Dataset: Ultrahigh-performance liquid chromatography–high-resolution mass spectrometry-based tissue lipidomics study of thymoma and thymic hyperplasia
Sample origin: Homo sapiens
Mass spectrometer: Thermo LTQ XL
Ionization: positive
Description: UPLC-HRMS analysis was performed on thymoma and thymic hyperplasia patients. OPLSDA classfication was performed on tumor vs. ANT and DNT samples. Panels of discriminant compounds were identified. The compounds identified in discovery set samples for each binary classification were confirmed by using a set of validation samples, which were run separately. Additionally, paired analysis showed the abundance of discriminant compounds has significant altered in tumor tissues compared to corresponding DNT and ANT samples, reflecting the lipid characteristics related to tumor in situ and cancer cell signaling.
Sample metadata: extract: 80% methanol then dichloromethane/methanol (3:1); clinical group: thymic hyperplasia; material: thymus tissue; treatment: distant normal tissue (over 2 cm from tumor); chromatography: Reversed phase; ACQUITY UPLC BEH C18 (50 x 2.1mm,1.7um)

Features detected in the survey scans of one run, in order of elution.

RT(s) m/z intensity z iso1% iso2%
724 133.105 4.6e3 - - -
726 141.113 6.7e3 - - -
727 338.328 5.5e3 - - -
728 384.336 1.6e4 - - -
728 384.363 1.1e4 - - -
728 139.050 4.8e3 - - -
728 174.112 4.7e3 - - -
729 429.396 7.1e3 - - -
729 746.604 5.5e3 1 42 -
729 339.337 4.3e3 - - -
731 429.494 4.2e3 - - -
732 384.337 1.6e4 1 30 -
732 384.325 6.0e3 - - -
732 385.360 6.0e3 - - -
732 384.373 5.9e3 - - -
732 800.008 3.4e3 - - -
733 115.086 4.4e3 - - -
733 429.374 4.1e3 - - -
733 284.295 3.7e3 - - -
734 220.935 3.4e3 - - -
735 762.213 5.6e3 1 51 -
736 780.589 2.6e4 1 44 13
737 429.368 4.1e3 - - -
739 338.334 6.2e3 - - -
740 286.238 3.3e3 - - -
741 116.081 1.3e4 - - -
741 187.047 4.0e3 - - -
741 127.086 3.6e3 - - -
742 772.620 1.7e4 1 46 -
742 773.651 1.1e4 1 43 -
742 100.075 7.5e3 - - -
742 180.102 6.8e3 - - -
742 146.081 5.0e3 - - -
742 486.469 3.7e3 - - -
743 296.186 3.9e3 - - -
748 116.143 5.1e4 - - -
748 200.005 6.2e3 - - -
748 134.987 4.4e3 - - -
748 137.071 3.8e3 - - -
749 384.370 5.6e3 - - -
